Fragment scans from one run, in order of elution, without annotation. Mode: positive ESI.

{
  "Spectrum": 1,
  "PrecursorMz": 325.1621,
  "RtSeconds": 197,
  "moz": [325.1594,323.1447,281.1667,187.1063,157.0980,153.0883,165.0870,279.1571,179.1016,189.1249,107.0842,111.0779,139.0740,211.1490,131.0845,161.0949,163.1078,191.1065],
  "intensity": [100,22,14,12,12,11,11,11,10,10,9,9,9,9,9,9,9,9]
}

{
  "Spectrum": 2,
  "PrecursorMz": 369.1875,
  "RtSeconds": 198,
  "moz": [367.1690,369.1855,367.2061,145.0985,305.1703,149.0923,349.1584,173.0936,307.1862,165.0892,195.1127,137.0586,175.1090,120.0782,123.0773,323.1785,243.1377,193.0845],
  "intensity": [100,82,44,13,12,10,9,9,9,9,8,8,8,8,8,8,7,7]
}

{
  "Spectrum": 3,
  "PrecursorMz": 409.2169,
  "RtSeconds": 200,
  "moz": [409.2155,407.2004,407.1703,135.0772,99.0388,391.2017,391.1740,137.0947,161.0929,147.1168,393.2231,149.0546,231.1337,393.1896,173.0922,119.0842,175.0729,203.1057],
  "intensity": [100,44,26,14,12,12,11,11,10,10,10,8,8,8,8,8,8,7]
}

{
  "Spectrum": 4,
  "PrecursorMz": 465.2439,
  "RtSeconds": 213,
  "moz": [465.2413,463.2282,123.0782,447.2354,125.0598,213.1220,243.1329,449.2193,133.0998,149.0937,217.1214,191.1029,175.1127,183.0982,153.0904,251.1346,173.0935,463.1964],
  "intensity": [100,17,12,12,11,11,11,11,10,10,9,9,9,9,9,9,9,8]
}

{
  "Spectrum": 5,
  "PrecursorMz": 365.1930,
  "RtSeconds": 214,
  "moz": [365.1897,321.1673,363.1706,135.0766,149.0949,157.1007,145.1006,205.1178,161.0933,323.1813,137.0959,137.1287,135.1148,123.0793,183.1061,107.0820,173.1265,159.1121],
  "intensity": [100,23,20,15,13,13,13,12,11,11,10,10,10,9,9,9,9,9]
}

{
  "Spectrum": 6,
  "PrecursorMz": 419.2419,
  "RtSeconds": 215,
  "moz": [419.2381,145.0972,161.0932,111.0786,185.1320,403.1756,147.0760,107.0837,143.0828,153.0870,95.0823,189.0859,211.1460,327.2344,179.1031,133.0974,197.1289,175.1112],
  "intensity": [100,91,82,78,72,71,71,70,68,66,66,66,64,64,62,61,57,57]
}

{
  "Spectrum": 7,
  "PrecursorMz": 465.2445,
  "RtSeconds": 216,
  "moz": [465.2422,463.2295,195.1133,251.1251,165.0889,137.0912,173.0958,191.1046,149.0919,447.2049,297.1876,147.1131,187.1133,447.2342,147.0757,231.1342,211.1429,449.2247],
  "intensity": [100,16,11,9,9,9,9,9,9,8,8,8,8,8,8,8,7,7]
}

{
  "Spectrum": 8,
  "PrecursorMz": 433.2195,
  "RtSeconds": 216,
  "moz": [173.1273,233.1519,215.1403,243.1360,123.0779,431.2032,261.1499,215.1028,163.1113,209.1146,211.1382,121.0657,133.0976,173.0926,165.0887,197.1292,371.2123,149.0904],
  "intensity": [100,100,86,78,71,70,66,66,65,63,61,60,60,59,59,58,57,55]
}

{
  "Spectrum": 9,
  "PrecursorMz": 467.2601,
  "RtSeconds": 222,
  "moz": [467.2572,465.2438,205.1198,449.2160,183.1019,133.1000,209.1169,147.1146,309.1619,179.1030,193.1194,285.1478,147.0794,165.0902,187.1095,189.1275,201.1239,233.1496],
  "intensity": [100,67,10,10,8,8,8,8,7,7,7,7,6,6,6,6,6,6]
}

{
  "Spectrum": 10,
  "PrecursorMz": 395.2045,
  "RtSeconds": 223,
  "moz": [395.2018,393.2221,393.1877,107.0837,377.1886,197.1279,171.1141,205.1208,173.1290,139.0729,285.1849,177.0882,147.1136,159.1128,135.0773,187.1421,227.1404,191.1025],
  "intensity": [100,60,51,28,28,27,27,27,26,25,24,23,21,21,20,20,19,19]
}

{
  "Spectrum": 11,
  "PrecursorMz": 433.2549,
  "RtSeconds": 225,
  "moz": [433.2524,149.0935,203.1049,431.1976,191.1050,145.0985,157.0978,213.1279,375.2134,121.0984,161.0926,177.0877,147.0762,173.0931,147.1153,167.1045,243.1335,135.0788],
  "intensity": [100,99,84,77,71,70,67,65,62,58,56,56,56,53,52,52,52,51]
}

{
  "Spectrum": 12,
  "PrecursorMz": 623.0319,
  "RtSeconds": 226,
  "moz": [540.0042,623.0311,477.9876,558.0144,475.9915,393.9684,455.9869,413.9730,415.9693,541.0051,331.9513,351.9574,457.9821,289.9415,291.9370,478.9886,287.9456,353.9532],
  "intensity": [100,95,40,33,23,22,20,16,14,13,11,9,7,7,6,5,5,4]
}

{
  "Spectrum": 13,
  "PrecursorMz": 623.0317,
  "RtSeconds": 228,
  "moz": [540.0045,623.0309,477.9883,558.0153,393.9691,475.9924,455.9852,413.9758,415.9703,541.0070,331.9517,351.9583,457.9825,289.9426,269.9349,290.9268,395.9650,478.9829],
  "intensity": [100,99,40,34,26,24,20,14,13,12,11,10,8,7,5,5,5,5]
}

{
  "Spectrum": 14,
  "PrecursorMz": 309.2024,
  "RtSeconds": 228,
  "moz": [309.2008,291.1934,109.0621,133.1008,153.0832,165.0899,180.0263,191.0602,159.0763,191.1091,160.1197,129.0665,247.1254,141.0881,149.0927,294.1436,137.0569,155.0816],
  "intensity": [100,10,9,7,7,6,5,5,5,4,4,4,4,4,4,4,4,4]
}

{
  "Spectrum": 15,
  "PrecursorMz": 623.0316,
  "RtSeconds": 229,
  "moz": [540.0051,623.0315,477.9878,558.0165,393.9679,475.9923,455.9861,415.9714,413.9753,331.9518,541.0093,289.9403,351.9577,457.9802,287.9469,353.9535,478.9879,269.9357],
  "intensity": [100,82,37,30,22,22,19,14,13,13,12,8,7,7,5,5,5,4]
}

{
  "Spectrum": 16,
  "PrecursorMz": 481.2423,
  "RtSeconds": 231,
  "moz": [481.2394,479.2266,179.1019,197.1253,461.2115,161.0936,107.0839,165.0898,253.1569,231.1351,217.1215,171.1149,225.1265,463.2273,157.0961,189.0924,237.1138,201.1270],
  "intensity": [100,81,21,19,17,17,16,15,15,15,14,14,14,14,13,13,12,12]
}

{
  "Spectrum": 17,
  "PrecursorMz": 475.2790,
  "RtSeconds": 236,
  "moz": [475.2835,275.1057,457.2726,133.0999,205.1191,213.1263,191.1045,173.0922,145.0985,473.2503,147.0770,163.1086,195.1118,199.1074,147.1158,143.0816,429.2974,135.0784],
  "intensity": [100,98,61,52,45,42,42,42,41,41,40,39,38,35,35,35,34,34]
}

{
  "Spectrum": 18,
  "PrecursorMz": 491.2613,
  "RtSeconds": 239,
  "moz": [491.2580,489.2401,133.0987,121.0993,165.0897,185.1301,157.0957,303.1608,189.1264,187.1443,183.1139,187.1087,433.2524,215.1025,207.0988,109.0966,229.1568,231.1327],
  "intensity": [100,35,32,18,17,16,16,16,15,15,14,14,14,14,14,13,13,13]
}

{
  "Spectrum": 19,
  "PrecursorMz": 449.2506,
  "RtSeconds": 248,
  "moz": [449.2480,309.1689,447.2302,133.0981,189.1261,161.0940,183.1117,145.0979,405.2267,187.1099,157.0980,147.1145,213.1616,173.1307,159.1125,175.1108,223.1419,205.1185],
  "intensity": [100,32,31,28,22,22,21,20,20,20,19,18,18,17,17,17,16,16]
}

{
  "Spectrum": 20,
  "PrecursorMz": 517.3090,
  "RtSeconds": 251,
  "moz": [517.3058,107.0856,185.1268,187.1082,153.0884,109.0960,185.0936,199.1090,219.1354,175.1067,499.3022,499.2635,515.2583,515.2881,123.0763,197.1299,269.1473,183.1096],
  "intensity": [100,61,60,60,58,57,52,51,51,50,49,49,44,43,43,42,42,42]
}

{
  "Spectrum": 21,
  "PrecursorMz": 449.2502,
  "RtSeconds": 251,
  "moz": [449.2445,447.2321,133.0987,447.2015,171.1165,145.0977,121.0990,173.1313,161.0929,191.1056,177.0879,157.0985,431.2062,185.1312,131.0825,149.0954,201.1265,161.1281],
  "intensity": [100,66,48,43,40,38,35,34,32,32,32,31,31,31,30,30,29,28]
}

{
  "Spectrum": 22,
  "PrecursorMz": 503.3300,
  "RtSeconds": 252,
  "moz": [147.1137,145.0990,503.3333,173.1305,501.3229,135.0780,175.1091,215.1407,485.2942,107.0820,485.3235,189.0864,161.1319,467.3099,133.0966,165.0881,483.3103,149.0927],
  "intensity": [100,99,87,80,75,74,73,71,69,68,67,65,59,59,57,57,56,56]
}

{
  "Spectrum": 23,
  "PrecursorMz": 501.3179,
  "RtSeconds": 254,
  "moz": [501.3165,161.0924,175.1099,483.3083,215.1434,207.0949,211.1449,173.0942,121.0978,133.0975,189.1232,147.1139,175.1465,261.1512,213.1234,187.1071,203.1045,95.0821],
  "intensity": [100,35,33,33,31,29,28,27,27,27,26,25,24,24,23,23,23,23]
}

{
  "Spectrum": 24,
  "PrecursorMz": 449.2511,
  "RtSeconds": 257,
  "moz": [449.2473,447.2344,145.0978,447.2805,163.1092,135.1150,187.1078,107.0811,175.1463,141.0928,109.0985,137.0941,241.1563,131.0842,211.1460,203.1381,219.1355,197.1261],
  "intensity": [100,45,29,25,25,23,23,21,20,19,19,19,19,19,18,17,17,16]
}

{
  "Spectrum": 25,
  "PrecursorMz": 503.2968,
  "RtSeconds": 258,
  "moz": [187.1449,133.0979,161.1294,501.3201,159.1143,201.1268,199.1430,183.1163,267.1309,209.1271,185.1320,149.0945,121.0978,165.0888,485.2820,501.2772,161.0931,173.1287],
  "intensity": [100,82,72,64,64,61,55,55,54,54,53,53,53,52,52,52,49,46]
}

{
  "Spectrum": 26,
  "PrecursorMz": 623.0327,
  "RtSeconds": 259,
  "moz": [623.0308,540.0049,477.9884,558.0157,393.9688,475.9927,455.9861,415.9708,413.9752,541.0079,331.9534,351.9589,289.9409,457.9824,395.9661,353.9542,478.9885,269.9337],
  "intensity": [100,99,42,37,26,24,23,18,16,13,13,9,8,7,5,5,5,5]
}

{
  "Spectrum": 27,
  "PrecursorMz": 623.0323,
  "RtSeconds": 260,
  "moz": [540.0062,623.0322,477.9882,558.0162,393.9700,475.9938,455.9870,413.9750,415.9719,541.0082,331.9509,351.9590,289.9424,457.9833,353.9545,291.9362,478.9853,311.9470],
  "intensity": [100,92,44,33,27,26,22,17,14,12,11,10,8,7,5,5,5,5]
}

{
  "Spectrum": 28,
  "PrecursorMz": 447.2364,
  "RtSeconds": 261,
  "moz": [447.2340,201.1253,445.2209,187.1451,133.0993,165.0890,161.1319,211.1445,149.1293,147.1139,187.1081,107.0841,171.1126,159.1131,131.0810,119.0812,179.0659,121.0964],
  "intensity": [100,59,58,58,55,52,51,50,50,49,48,47,44,42,42,41,40,39]
}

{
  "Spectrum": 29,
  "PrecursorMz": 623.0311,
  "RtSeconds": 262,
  "moz": [540.0111,623.0386,477.9922,558.0215,455.9902,475.9935,393.9703,413.9789,541.0136,415.9740,331.9527,351.9599,289.9430,478.9945,353.9555,291.9390,559.0271,457.9876],
  "intensity": [100,95,38,33,22,21,21,14,13,12,12,9,6,5,5,5,5,4]
}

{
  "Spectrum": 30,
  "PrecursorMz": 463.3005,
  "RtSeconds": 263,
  "moz": [461.2493,245.1498,119.0841,187.1454,159.1148,133.0988,131.0802,461.2195,147.1164,201.1609,185.0967,177.0878,163.1085,197.1347,173.1290,185.1295,215.1417,121.0981],
  "intensity": [100,87,83,80,80,79,77,77,74,69,68,67,65,65,62,61,58,57]
}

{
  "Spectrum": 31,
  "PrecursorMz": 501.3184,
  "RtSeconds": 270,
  "moz": [501.3161,173.1295,203.1407,145.0984,187.1090,159.1131,133.0957,187.1438,175.1460,465.2965,177.0909,161.0937,171.1156,437.3041,483.3101,147.1128,157.0985,185.1278],
  "intensity": [100,49,43,36,32,32,31,31,31,29,29,28,26,26,26,26,25,25]
}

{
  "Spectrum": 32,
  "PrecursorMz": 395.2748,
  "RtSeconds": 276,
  "moz": [395.2736,159.1116,393.2598,145.0978,123.1138,119.0811,183.1098,249.1467,175.1075,377.2301,95.0841,207.0952,135.1109,197.1304,275.1900,379.2787,299.1550,181.0822],
  "intensity": [100,13,13,10,8,8,8,7,7,6,6,6,6,6,6,6,5,5]
}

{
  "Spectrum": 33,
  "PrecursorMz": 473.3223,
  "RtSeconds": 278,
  "moz": [413.3041,473.3221,415.2807,185.1286,145.0992,171.1135,161.1309,187.1427,175.1452,121.0980,137.0570,177.0876,217.1584,173.0928,439.3206,107.0850,123.1142,201.1622],
  "intensity": [100,90,57,54,54,52,52,52,51,43,42,41,40,39,39,38,38,37]
}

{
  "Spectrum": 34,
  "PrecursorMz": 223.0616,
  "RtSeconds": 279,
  "moz": [209.0076,207.0282,191.0001,169.0332,210.0122,147.0300,208.0294,103.0506,191.9969,192.1243,151.0207,121.1007,179.9863,155.0191,167.0819,147.0520,139.0741,98.9684],
  "intensity": [100,90,64,31,24,23,22,18,15,13,12,12,11,10,9,9,9,8]
}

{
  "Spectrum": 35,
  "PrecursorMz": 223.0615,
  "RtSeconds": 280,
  "moz": [207.0319,209.0117,190.9957,208.0334,161.0948,169.0328,189.1625,176.1000,192.9960,103.0553,205.1358,214.9756,105.0679,149.0242,213.0062,164.0722,218.1249,155.9702],
  "intensity": [100,81,63,61,56,51,44,43,38,37,35,35,34,33,33,31,30,28]
}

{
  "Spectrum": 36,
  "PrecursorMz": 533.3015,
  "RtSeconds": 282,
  "moz": [533.3021,531.2964,217.1187,135.1134,147.0769,247.1272,151.0709,173.1268,515.3036,531.2475,197.1278,289.1739,215.1369,121.0993,491.2649,163.0737,145.0977,135.0788],
  "intensity": [100,50,35,34,29,28,28,28,27,27,26,23,23,22,22,22,21,21]
}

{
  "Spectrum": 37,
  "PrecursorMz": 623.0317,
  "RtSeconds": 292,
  "moz": [540.0047,623.0312,477.9883,558.0160,475.9918,455.9850,393.9693,413.9764,415.9716,541.0065,331.9527,351.9584,287.9461,289.9405,457.9829,353.9532,373.9637,291.9359],
  "intensity": [100,88,39,34,25,24,24,12,12,11,11,9,7,6,6,5,5,5]
}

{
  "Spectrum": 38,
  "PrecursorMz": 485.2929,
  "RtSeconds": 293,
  "moz": [107.0836,469.3270,213.1242,161.0932,467.3165,199.1462,173.1308,189.1239,147.1137,135.1147,189.0877,133.1008,157.0975,217.1576,451.3141,121.0622,189.1603,243.1324],
  "intensity": [100,91,87,86,85,84,74,73,72,71,70,68,65,65,64,64,62,62]
}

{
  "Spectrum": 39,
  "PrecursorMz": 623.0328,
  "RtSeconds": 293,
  "moz": [540.0062,623.0313,477.9894,558.0166,475.9936,393.9689,455.9867,331.9524,415.9716,413.9745,541.0087,351.9573,289.9417,457.9810,353.9525,329.9564,287.9464,269.9363],
  "intensity": [100,89,43,36,28,22,21,15,15,15,14,9,7,7,6,5,5,4]
}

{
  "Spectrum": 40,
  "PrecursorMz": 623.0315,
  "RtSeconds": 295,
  "moz": [540.0059,623.0316,477.9887,558.0147,393.9687,455.9860,475.9923,413.9746,415.9716,331.9520,541.0082,351.9575,289.9413,353.9549,457.9833,291.9379,311.9456,395.9656],
  "intensity": [100,87,42,33,24,22,21,17,15,12,12,9,7,7,6,5,5,5]
}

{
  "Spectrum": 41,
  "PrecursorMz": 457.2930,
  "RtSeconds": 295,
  "moz": [317.1371,457.2900,161.0918,209.1305,197.1307,119.0843,185.1318,159.1135,157.0993,105.0678,187.1475,173.0909,413.3012,147.1148,183.1097,109.0964,213.1241,271.1292],
  "intensity": [100,55,38,36,29,28,28,27,27,24,23,23,23,23,23,22,22,21]
}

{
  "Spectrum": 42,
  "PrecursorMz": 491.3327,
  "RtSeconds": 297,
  "moz": [491.3372,137.1313,119.0821,159.1142,161.1317,147.1133,171.1146,123.1125,109.0984,175.1459,135.1122,133.0970,215.1411,203.1774,489.2531,149.1317,163.1446,107.0813],
  "intensity": [100,23,20,20,20,17,16,15,15,15,13,13,13,13,12,11,11,10]
}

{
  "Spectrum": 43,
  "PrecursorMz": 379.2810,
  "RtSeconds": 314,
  "moz": [379.2806,361.2671,173.1298,187.1073,219.1378,169.1127,197.0455,211.1446,323.1659,161.1293,197.1427,193.0800,363.2905,189.0890,273.1093,297.1130,329.0960,146.0723],
  "intensity": [100,14,8,7,6,6,6,6,5,5,5,5,5,5,4,4,4,4]
}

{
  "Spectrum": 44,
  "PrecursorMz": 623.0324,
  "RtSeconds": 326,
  "moz": [540.0044,623.0314,477.9873,558.0149,475.9931,393.9686,455.9856,413.9754,415.9707,331.9513,541.0084,351.9587,289.9406,457.9822,353.9547,269.9354,291.9366,287.9439],
  "intensity": [100,90,40,34,25,25,18,16,15,14,13,9,8,6,6,5,4,4]
}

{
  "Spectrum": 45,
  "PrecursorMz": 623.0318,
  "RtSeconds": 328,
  "moz": [623.0316,540.0052,477.9873,558.0157,475.9915,393.9689,455.9862,415.9725,413.9737,541.0075,331.9512,351.9565,457.9829,289.9424,395.9647,478.9847,125.9885,353.9556],
  "intensity": [100,94,43,33,23,21,20,14,14,12,10,7,6,6,5,5,4,4]
}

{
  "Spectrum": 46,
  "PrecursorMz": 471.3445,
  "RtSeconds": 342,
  "moz": [471.3433,453.3354,159.1159,177.0872,187.1472,175.1448,145.0985,149.1270,189.1608,133.1003,269.1502,455.3190,287.1643,221.1555,147.1159,199.1460,203.1743,197.1299],
  "intensity": [100,51,38,36,35,35,33,32,32,32,30,27,26,25,25,25,24,23]
}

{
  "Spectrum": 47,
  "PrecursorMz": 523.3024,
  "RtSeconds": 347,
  "moz": [523.3011,479.2747,465.2916,95.0838,177.1266,123.1157,165.0925,521.2784,250.1175,221.1484,173.0836,175.1442,161.0898,221.1874,187.1071,137.1296,193.1188,277.1603],
  "intensity": [100,9,8,8,7,7,6,6,6,5,5,5,5,5,5,5,5,5]
}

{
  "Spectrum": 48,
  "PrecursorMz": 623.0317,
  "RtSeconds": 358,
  "moz": [540.0052,623.0320,477.9886,558.0174,475.9934,393.9709,455.9861,415.9713,413.9758,541.0081,331.9518,351.9594,353.9535,289.9419,478.9820,457.9811,287.9439,269.9384],
  "intensity": [100,90,36,31,23,20,18,15,15,14,12,8,6,6,5,5,5,5]
}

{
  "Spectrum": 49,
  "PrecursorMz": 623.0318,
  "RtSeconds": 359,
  "moz": [540.0049,623.0306,477.9890,558.0145,393.9690,475.9919,455.9866,331.9520,415.9710,413.9739,541.0099,351.9573,457.9804,289.9402,290.9273,478.9870,291.9374,329.9568],
  "intensity": [100,85,35,30,22,22,20,12,12,12,10,9,6,5,4,4,4,4]
}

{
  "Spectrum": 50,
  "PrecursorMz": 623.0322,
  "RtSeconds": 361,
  "moz": [540.0048,623.0309,477.9883,558.0161,393.9693,475.9919,455.9861,413.9763,415.9708,541.0087,331.9524,351.9587,457.9837,289.9406,353.9538,373.9615,478.9865,329.9559],
  "intensity": [100,86,39,34,22,20,19,16,15,12,12,10,7,6,5,5,4,4]
}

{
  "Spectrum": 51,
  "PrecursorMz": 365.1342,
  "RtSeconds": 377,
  "moz": [365.1391,363.2490,184.1219,243.1041,199.1548,204.1510,96.0929,135.1138,157.1060,345.2466,183.1128,147.1112,164.9965,107.0849,216.1447,139.0734,351.2532,165.0698],
  "intensity": [100,15,14,10,8,8,8,8,7,7,6,6,6,6,6,6,6,6]
}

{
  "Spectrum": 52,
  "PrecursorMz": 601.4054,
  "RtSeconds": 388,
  "moz": [601.4072,599.3425,95.0818,599.3756,136.0763,109.0985,191.1010,599.4164,289.1382,173.1257,245.1513,451.3572,469.3257,582.4119,248.1690,219.1030,153.0500,182.1633],
  "intensity": [100,17,14,13,11,11,10,10,10,10,10,9,9,9,9,9,9,9]
}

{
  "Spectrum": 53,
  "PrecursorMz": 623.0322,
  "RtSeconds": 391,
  "moz": [540.0048,623.0314,477.9879,558.0150,475.9919,393.9685,455.9859,413.9763,541.0082,415.9723,331.9513,351.9582,329.9562,289.9424,287.9470,395.9658,353.9531,333.9488],
  "intensity": [100,99,40,37,26,21,19,15,14,14,13,10,7,6,5,5,5,5]
}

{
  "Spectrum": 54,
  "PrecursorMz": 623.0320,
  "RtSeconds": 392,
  "moz": [540.0048,623.0306,477.9883,558.0166,475.9929,393.9697,455.9859,415.9713,413.9762,541.0077,331.9519,351.9595,353.9550,457.9827,478.9866,289.9420,287.9464,395.9628],
  "intensity": [100,88,37,35,24,21,18,15,13,12,10,8,6,5,5,5,4,4]
}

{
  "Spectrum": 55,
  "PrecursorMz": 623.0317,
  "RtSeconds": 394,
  "moz": [540.0048,623.0317,477.9883,558.0156,475.9923,393.9691,455.9852,413.9757,415.9719,331.9532,541.0103,351.9576,289.9404,457.9839,287.9465,290.9262,353.9541,373.9627],
  "intensity": [100,91,37,33,25,21,20,16,15,13,11,9,7,6,6,5,5,5]
}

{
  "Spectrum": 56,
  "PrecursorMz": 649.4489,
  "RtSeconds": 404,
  "moz": [649.4478,467.3762,647.4360,161.1295,647.3891,191.1761,161.0916,609.2831,205.1609,256.1359,551.4101,137.0939,293.1511,227.1110,248.1383,307.1893,314.2815,488.3517],
  "intensity": [100,7,6,5,4,3,3,3,3,3,3,3,3,3,3,3,3,3]
}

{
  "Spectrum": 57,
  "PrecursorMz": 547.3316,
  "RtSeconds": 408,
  "moz": [375.1696,319.1049,431.2323,376.1726,320.1093,509.2747,487.2953,263.0446,377.1790,432.2371,545.3843,123.1131,135.1150,131.0844,189.0887,545.3389,109.0973,494.0033],
  "intensity": [100,35,23,20,11,10,9,8,4,4,3,3,3,3,2,2,2,2]
}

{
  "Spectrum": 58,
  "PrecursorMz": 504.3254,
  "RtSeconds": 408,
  "moz": [375.1697,319.1090,376.1742,263.0439,431.2341,393.1795,320.1080,123.1152,487.3002,173.1308,488.2983,189.0837,169.0845,205.1557,177.1625,173.0946,432.2383,445.3318],
  "intensity": [100,45,23,21,19,8,8,8,6,5,5,5,5,4,4,4,4,4]
}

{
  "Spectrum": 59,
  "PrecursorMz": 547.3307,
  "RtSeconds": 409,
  "moz": [375.1698,319.1084,376.1711,431.2325,509.2737,263.0425,547.3381,432.2365,326.2198,526.4196,487.2949,311.1961,133.0974,147.0773,217.0483,193.0809,175.0740,317.1695],
  "intensity": [100,38,23,21,13,9,8,7,6,5,5,5,5,5,5,4,4,4]
}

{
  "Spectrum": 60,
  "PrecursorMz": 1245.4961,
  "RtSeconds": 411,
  "moz": [623.2510,624.2506,605.2448,609.2708,625.2541,248.1284,606.2353,403.2308,675.4857,95.0450,212.0513,607.2498,133.0974,399.1394,395.3522,187.1440,228.0538,260.1056],
  "intensity": [100,27,16,8,7,5,5,4,4,4,4,4,4,4,4,4,4,4]
}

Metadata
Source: Atta texana
MS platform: maXis
Study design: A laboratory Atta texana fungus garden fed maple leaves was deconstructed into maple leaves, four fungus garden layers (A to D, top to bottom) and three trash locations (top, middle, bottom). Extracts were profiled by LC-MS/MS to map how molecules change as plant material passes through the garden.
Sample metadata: material: fungus garden; setting: fungus garden layer C; method: C18 reversed phase LC, maXis Q-TOF, ESI positive; extract: dichloromethane-methanol (2:1)
Project: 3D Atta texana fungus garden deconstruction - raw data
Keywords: Atta texana, Fungus-growing Atta texana
